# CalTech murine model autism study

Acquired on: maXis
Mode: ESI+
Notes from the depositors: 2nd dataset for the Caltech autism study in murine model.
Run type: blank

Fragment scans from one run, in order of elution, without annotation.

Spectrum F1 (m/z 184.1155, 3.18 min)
113.9661 (int. 12)  131.9816 (int. 16)  141.9618 (int. 29)  157.0097 (int. 11)  159.9709 (int. 100)  161.1002 (int. 60)  163.1164 (int. 14)  177.9832 (int. 45)  179.1100 (int. 23)  184.1139 (int. 49)

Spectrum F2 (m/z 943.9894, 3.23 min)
375.2126 (int. 13)  442.3829 (int. 12)  460.8983 (int. 11)  513.2062 (int. 16)  596.8782 (int. 10)  659.1329 (int. 10)  659.3638 (int. 10)  795.7110 (int. 12)  828.6986 (int. 10)  943.9954 (int. 100)

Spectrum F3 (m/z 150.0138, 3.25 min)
104.0115 (int. 10)  108.9154 (int. 7)  118.0076 (int. 12)  126.1491 (int. 18)  132.0027 (int. 15)  137.0460 (int. 11)  146.9984 (int. 10)  150.0156 (int. 100)

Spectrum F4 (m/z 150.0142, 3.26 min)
104.0043 (int. 8)  110.0098 (int. 6)  122.0147 (int. 10)  128.0146 (int. 6)  131.0018 (int. 12)  131.9304 (int. 6)  132.0041 (int. 8)  133.0074 (int. 10)  150.0147 (int. 100)

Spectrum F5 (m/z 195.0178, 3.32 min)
133.0854 (int. 51)  135.0357 (int. 69)  149.1374 (int. 49)  156.0029 (int. 43)  167.0226 (int. 100)  170.9882 (int. 53)  176.9872 (int. 92)  177.1187 (int. 35)  185.9828 (int. 43)  193.0207 (int. 69)

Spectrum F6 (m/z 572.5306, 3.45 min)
149.0244 (int. 19)  167.0231 (int. 21)  260.9681 (int. 11)  481.0376 (int. 10)  485.5374 (int. 12)  486.9699 (int. 14)  526.5068 (int. 100)  527.0040 (int. 44)  547.0515 (int. 11)  552.9999 (int. 13)

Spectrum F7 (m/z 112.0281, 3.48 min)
88.0055 (int. 5)  90.0102 (int. 12)  93.0190 (int. 24)  97.0091 (int. 14)  100.0148 (int. 12)  110.0192 (int. 14)  112.0282 (int. 100)

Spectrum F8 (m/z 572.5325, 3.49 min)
131.0038 (int. 36)  149.0146 (int. 24)  355.2079 (int. 29)  386.2474 (int. 17)  459.9249 (int. 21)  499.7884 (int. 19)  526.5148 (int. 100)  527.0074 (int. 41)  547.0369 (int. 28)  563.9878 (int. 19)

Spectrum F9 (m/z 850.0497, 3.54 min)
151.0061 (int. 12)  525.5939 (int. 10)  563.9824 (int. 16)  675.8269 (int. 11)  675.9893 (int. 11)  686.8632 (int. 12)  726.9717 (int. 11)  808.0088 (int. 100)  808.9933 (int. 30)  850.0416 (int. 24)

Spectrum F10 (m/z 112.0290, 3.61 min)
79.0174 (int. 10)  88.0236 (int. 23)  90.9492 (int. 4)  93.0161 (int. 6)  97.0069 (int. 6)  99.0211 (int. 12)  103.0253 (int. 6)  106.0085 (int. 6)  109.0369 (int. 4)  112.0285 (int. 100)

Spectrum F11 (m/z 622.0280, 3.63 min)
245.9367 (int. 7)  247.9974 (int. 4)  311.9285 (int. 4)  351.9597 (int. 3)  393.9735 (int. 4)  413.9741 (int. 5)  477.9879 (int. 5)  479.5526 (int. 4)  540.0107 (int. 10)  622.0290 (int. 100)

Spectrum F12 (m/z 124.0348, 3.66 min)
78.0342 (int. 100)  102.9680 (int. 68)  106.0279 (int. 40)

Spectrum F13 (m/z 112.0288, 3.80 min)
84.0147 (int. 11)  88.0243 (int. 15)  90.9483 (int. 10)  93.0177 (int. 32)  98.0085 (int. 14)  108.0253 (int. 9)  112.0290 (int. 100)

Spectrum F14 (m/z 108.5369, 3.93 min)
87.0055 (int. 12)  93.0211 (int. 12)  98.5115 (int. 100)  105.5271 (int. 8)

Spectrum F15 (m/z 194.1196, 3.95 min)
120.9902 (int. 10)  135.0458 (int. 27)  142.0086 (int. 10)  157.0033 (int. 16)  165.0388 (int. 12)  166.0191 (int. 14)  166.9913 (int. 10)  182.0872 (int. 15)  184.9893 (int. 10)  194.1179 (int. 100)

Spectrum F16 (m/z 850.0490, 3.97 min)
471.2168 (int. 11)  543.9647 (int. 12)  563.9360 (int. 11)  675.9846 (int. 13)  715.6274 (int. 11)  756.4571 (int. 12)  767.9714 (int. 10)  807.9139 (int. 11)  807.9974 (int. 100)  850.0487 (int. 40)

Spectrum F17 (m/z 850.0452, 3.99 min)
304.9770 (int. 13)  313.9218 (int. 12)  471.9610 (int. 14)  505.8544 (int. 11)  534.3506 (int. 13)  655.9799 (int. 12)  704.4884 (int. 11)  808.0027 (int. 100)  809.0088 (int. 29)  812.7629 (int. 11)

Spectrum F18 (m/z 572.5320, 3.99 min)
130.9998 (int. 20)  370.9872 (int. 8)  453.9566 (int. 9)  458.8943 (int. 9)  462.4616 (int. 12)  478.9619 (int. 8)  480.9464 (int. 8)  526.5040 (int. 100)  527.0110 (int. 28)  540.3127 (int. 9)

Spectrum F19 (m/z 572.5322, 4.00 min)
149.0110 (int. 9)  257.1041 (int. 7)  281.8847 (int. 8)  305.9639 (int. 7)  461.3951 (int. 7)  477.9509 (int. 9)  482.8980 (int. 9)  491.9940 (int. 8)  526.5051 (int. 100)  527.0065 (int. 28)

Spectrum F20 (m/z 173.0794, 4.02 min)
117.0131 (int. 13)  122.0197 (int. 7)  126.9933 (int. 9)  131.9279 (int. 9)  132.0067 (int. 43)  133.9258 (int. 7)  149.9427 (int. 10)  150.0159 (int. 100)  160.9909 (int. 11)  173.0808 (int. 55)

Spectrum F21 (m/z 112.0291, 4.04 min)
75.0099 (int. 10)  79.0003 (int. 9)  79.0162 (int. 9)  88.0240 (int. 22)  93.0204 (int. 32)  97.0087 (int. 10)  97.0346 (int. 11)  106.0342 (int. 17)  110.0172 (int. 10)  112.0283 (int. 100)

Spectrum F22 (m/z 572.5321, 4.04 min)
132.9527 (int. 12)  149.0179 (int. 12)  215.2025 (int. 12)  418.9583 (int. 13)  449.9661 (int. 14)  482.9083 (int. 15)  526.5048 (int. 100)  527.0104 (int. 22)  527.5108 (int. 15)  528.5009 (int. 21)

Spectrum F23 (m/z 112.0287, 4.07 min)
88.0246 (int. 11)  93.0179 (int. 30)  94.0223 (int. 10)  97.0110 (int. 8)  98.0068 (int. 10)  99.0210 (int. 31)  103.0251 (int. 14)  106.0170 (int. 9)  109.0068 (int. 12)  112.0290 (int. 100)

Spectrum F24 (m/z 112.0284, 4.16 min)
88.0067 (int. 12)  89.0027 (int. 30)  89.9928 (int. 10)  90.0136 (int. 12)  93.0221 (int. 67)  95.9790 (int. 12)  97.0086 (int. 27)  99.0195 (int. 39)  109.0209 (int. 19)  112.0298 (int. 100)

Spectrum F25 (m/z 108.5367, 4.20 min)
87.0049 (int. 24)  93.5216 (int. 7)  96.0082 (int. 18)  96.1336 (int. 5)  97.5148 (int. 10)  98.5116 (int. 100)  104.5241 (int. 13)  106.5147 (int. 10)

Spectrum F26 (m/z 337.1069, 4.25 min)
80.9509 (int. 10)  169.9794 (int. 13)  199.1503 (int. 8)  212.1846 (int. 12)  242.9689 (int. 8)  263.0011 (int. 19)  263.0746 (int. 12)  322.9690 (int. 19)  331.2207 (int. 12)  337.1024 (int. 100)

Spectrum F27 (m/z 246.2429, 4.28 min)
139.0434 (int. 9)  144.1281 (int. 14)  149.0189 (int. 12)  159.0802 (int. 8)  168.0151 (int. 14)  176.9981 (int. 9)  181.1628 (int. 10)  206.9385 (int. 9)  217.0488 (int. 9)  246.2464 (int. 100)

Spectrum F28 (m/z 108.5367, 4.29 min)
85.9483 (int. 51)  96.0085 (int. 100)  98.0182 (int. 49)  105.0150 (int. 33)  107.0183 (int. 48)

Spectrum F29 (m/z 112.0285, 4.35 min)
88.0271 (int. 14)  93.0213 (int. 18)  97.0015 (int. 8)  97.0271 (int. 8)  97.9921 (int. 5)  99.0233 (int. 10)  100.0333 (int. 18)  106.0138 (int. 6)  107.0106 (int. 9)  112.0286 (int. 100)

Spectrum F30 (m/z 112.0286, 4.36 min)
79.0194 (int. 8)  84.0168 (int. 20)  88.0071 (int. 18)  88.0230 (int. 10)  90.0203 (int. 12)  93.0208 (int. 27)  97.0294 (int. 40)  99.0204 (int. 20)  106.9628 (int. 8)  112.0282 (int. 100)

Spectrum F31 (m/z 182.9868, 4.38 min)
84.9603 (int. 8)  98.9674 (int. 8)  113.9629 (int. 18)  121.1556 (int. 9)  131.9767 (int. 8)  141.9588 (int. 28)  149.0132 (int. 8)  156.0361 (int. 10)  159.9698 (int. 100)  169.0366 (int. 10)

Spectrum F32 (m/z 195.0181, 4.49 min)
112.0387 (int. 58)  131.0038 (int. 100)  135.0473 (int. 49)  151.0041 (int. 37)  170.0132 (int. 56)  177.0152 (int. 42)  181.0001 (int. 58)  185.0196 (int. 56)  192.0132 (int. 46)  193.0252 (int. 46)

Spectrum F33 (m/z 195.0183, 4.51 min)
135.0436 (int. 100)  157.0101 (int. 43)  166.9798 (int. 29)  167.0201 (int. 51)  177.0052 (int. 32)  177.0241 (int. 57)  182.9531 (int. 17)  188.9769 (int. 52)  193.0335 (int. 27)

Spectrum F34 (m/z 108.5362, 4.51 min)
77.9988 (int. 54)  87.0043 (int. 90)  90.9473 (int. 44)  93.0214 (int. 68)  96.0065 (int. 100)

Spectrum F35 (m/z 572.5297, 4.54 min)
298.9869 (int. 11)  310.9659 (int. 12)  354.8805 (int. 11)  368.9270 (int. 13)  458.9200 (int. 19)  476.9273 (int. 14)  498.4934 (int. 11)  526.5112 (int. 100)  526.9968 (int. 15)  527.0256 (int. 15)

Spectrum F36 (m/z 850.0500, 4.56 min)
319.9514 (int. 21)  380.9701 (int. 14)  659.0411 (int. 16)  661.8330 (int. 14)  668.9688 (int. 12)  695.7810 (int. 12)  807.9961 (int. 100)  809.0058 (int. 19)  846.3738 (int. 15)  850.0449 (int. 30)

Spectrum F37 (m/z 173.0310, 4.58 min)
104.0548 (int. 8)  119.0130 (int. 13)  122.0188 (int. 9)  131.9935 (int. 9)  144.0128 (int. 8)  148.0186 (int. 10)  150.0149 (int. 100)  155.0474 (int. 12)  167.9502 (int. 12)  169.9424 (int. 10)

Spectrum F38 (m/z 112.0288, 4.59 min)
79.0200 (int. 8)  84.0427 (int. 4)  93.0216 (int. 18)  93.9628 (int. 3)  97.0119 (int. 6)  97.0310 (int. 19)  99.0207 (int. 21)  100.0340 (int. 11)  102.0253 (int. 6)  112.0284 (int. 100)

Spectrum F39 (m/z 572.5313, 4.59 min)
149.0137 (int. 22)  334.0165 (int. 13)  415.8817 (int. 11)  460.7622 (int. 11)  464.8607 (int. 13)  524.7883 (int. 12)  526.5081 (int. 100)  528.0195 (int. 16)  535.5191 (int. 12)  541.9492 (int. 13)

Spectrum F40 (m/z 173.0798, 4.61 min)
99.0011 (int. 11)  104.0065 (int. 20)  115.0384 (int. 19)  122.0177 (int. 18)  130.9976 (int. 10)  132.0048 (int. 20)  148.9760 (int. 26)  150.0159 (int. 100)  166.0161 (int. 13)  173.0773 (int. 35)

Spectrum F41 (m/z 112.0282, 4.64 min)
75.0453 (int. 13)  88.0261 (int. 14)  93.0207 (int. 29)  97.0110 (int. 14)  99.0191 (int. 10)  106.0166 (int. 12)  112.0301 (int. 100)

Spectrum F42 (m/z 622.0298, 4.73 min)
264.9871 (int. 4)  267.9451 (int. 4)  351.9608 (int. 3)  393.9694 (int. 3)  413.9730 (int. 4)  488.8291 (int. 3)  540.0071 (int. 12)  572.9366 (int. 3)  619.9124 (int. 3)  622.0313 (int. 100)

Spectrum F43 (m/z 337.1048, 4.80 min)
74.9076 (int. 9)  167.0186 (int. 11)  199.9786 (int. 12)  245.9866 (int. 9)  260.0653 (int. 10)  262.0013 (int. 16)  270.9497 (int. 16)  288.9561 (int. 11)  335.2116 (int. 11)  337.1057 (int. 100)

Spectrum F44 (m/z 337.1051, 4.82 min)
127.0709 (int. 6)  209.9843 (int. 8)  261.0233 (int. 9)  277.1059 (int. 8)  284.9879 (int. 6)  288.9790 (int. 7)  293.9016 (int. 6)  294.0307 (int. 7)  333.2183 (int. 6)  337.1053 (int. 100)

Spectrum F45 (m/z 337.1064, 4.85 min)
110.0305 (int. 9)  151.0071 (int. 10)  234.8018 (int. 15)  260.9952 (int. 11)  288.0179 (int. 10)  297.0149 (int. 12)  301.9380 (int. 13)  310.7189 (int. 9)  324.0103 (int. 12)  337.1076 (int. 100)

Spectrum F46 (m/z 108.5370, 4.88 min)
77.9964 (int. 33)  82.9928 (int. 31)  87.0052 (int. 100)  90.9465 (int. 32)  96.0116 (int. 35)  101.0290 (int. 18)

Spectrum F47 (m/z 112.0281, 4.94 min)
79.0170 (int. 13)  90.9456 (int. 5)  93.0218 (int. 18)  97.0146 (int. 8)  100.1252 (int. 10)  106.0292 (int. 8)  109.0178 (int. 9)  112.0285 (int. 100)

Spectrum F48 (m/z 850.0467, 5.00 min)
199.1100 (int. 13)  322.9621 (int. 13)  367.2285 (int. 14)  523.9448 (int. 21)  548.0660 (int. 14)  565.5522 (int. 13)  655.9771 (int. 21)  807.9998 (int. 100)  809.0032 (int. 28)  850.0516 (int. 52)

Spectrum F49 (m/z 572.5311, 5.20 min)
254.9193 (int. 18)  391.0662 (int. 15)  395.8751 (int. 21)  442.4772 (int. 19)  449.9618 (int. 21)  462.3249 (int. 20)  526.5124 (int. 100)  527.0034 (int. 26)  527.5400 (int. 18)  527.9733 (int. 25)

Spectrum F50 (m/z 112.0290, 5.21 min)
88.0237 (int. 32)  91.0296 (int. 11)  93.0211 (int. 10)  97.0118 (int. 21)  97.0263 (int. 10)  98.8641 (int. 9)  100.0299 (int. 11)  101.0120 (int. 8)  103.0235 (int. 13)  112.0285 (int. 100)

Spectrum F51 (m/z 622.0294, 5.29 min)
171.1259 (int. 5)  247.9347 (int. 5)  331.9580 (int. 5)  351.9588 (int. 8)  393.9601 (int. 4)  475.9934 (int. 8)  477.9854 (int. 12)  531.4093 (int. 5)  539.9819 (int. 4)  622.0292 (int. 100)

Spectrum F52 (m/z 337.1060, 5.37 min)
193.9737 (int. 8)  221.0002 (int. 8)  236.8472 (int. 7)  240.9584 (int. 8)  241.0143 (int. 7)  246.9292 (int. 7)  263.0139 (int. 11)  335.1938 (int. 12)  335.2229 (int. 18)  337.1056 (int. 100)

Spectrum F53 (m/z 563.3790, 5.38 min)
101.0596 (int. 10)  315.9069 (int. 7)  344.8778 (int. 7)  357.1731 (int. 7)  406.2124 (int. 8)  450.9052 (int. 6)  498.5464 (int. 7)  517.0003 (int. 6)  528.4903 (int. 6)  563.3760 (int. 100)

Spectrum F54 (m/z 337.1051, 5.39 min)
149.0138 (int. 9)  151.0450 (int. 5)  186.9790 (int. 6)  210.8813 (int. 6)  244.9121 (int. 7)  247.7353 (int. 5)  280.0396 (int. 7)  286.0358 (int. 7)  295.9647 (int. 7)  337.1063 (int. 100)

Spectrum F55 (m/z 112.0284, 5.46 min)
88.0222 (int. 21)  89.0208 (int. 10)  90.0206 (int. 7)  93.0201 (int. 26)  97.0296 (int. 18)  99.0219 (int. 13)  106.0240 (int. 10)  107.0098 (int. 17)  109.0347 (int. 7)  112.0284 (int. 100)

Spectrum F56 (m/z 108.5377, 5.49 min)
86.0902 (int. 45)  87.0042 (int. 100)  88.0533 (int. 36)  96.0074 (int. 88)  97.0101 (int. 76)

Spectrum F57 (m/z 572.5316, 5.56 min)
149.0116 (int. 13)  169.0139 (int. 10)  258.8979 (int. 11)  406.8561 (int. 10)  474.8899 (int. 10)  476.0439 (int. 12)  495.8910 (int. 11)  510.0746 (int. 12)  526.5115 (int. 100)  527.0109 (int. 15)

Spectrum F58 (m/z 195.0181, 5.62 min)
101.9481 (int. 64)  127.9752 (int. 72)  135.0019 (int. 50)  143.9804 (int. 72)  148.0072 (int. 100)  149.0110 (int. 90)  159.9708 (int. 58)  166.8660 (int. 54)  179.0530 (int. 80)  185.0392 (int. 72)

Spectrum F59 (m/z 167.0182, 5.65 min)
84.9312 (int. 9)  84.9604 (int. 100)  112.0278 (int. 11)  125.9870 (int. 26)  126.9703 (int. 5)  130.9959 (int. 9)  143.9980 (int. 86)  149.0099 (int. 30)  162.0066 (int. 62)  163.0108 (int. 9)

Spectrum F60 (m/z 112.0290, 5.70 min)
79.0179 (int. 10)  88.0028 (int. 6)  88.0227 (int. 11)  93.0167 (int. 50)  97.0242 (int. 16)  98.0072 (int. 23)  98.0298 (int. 13)  105.0311 (int. 10)  106.9756 (int. 14)  112.0285 (int. 100)
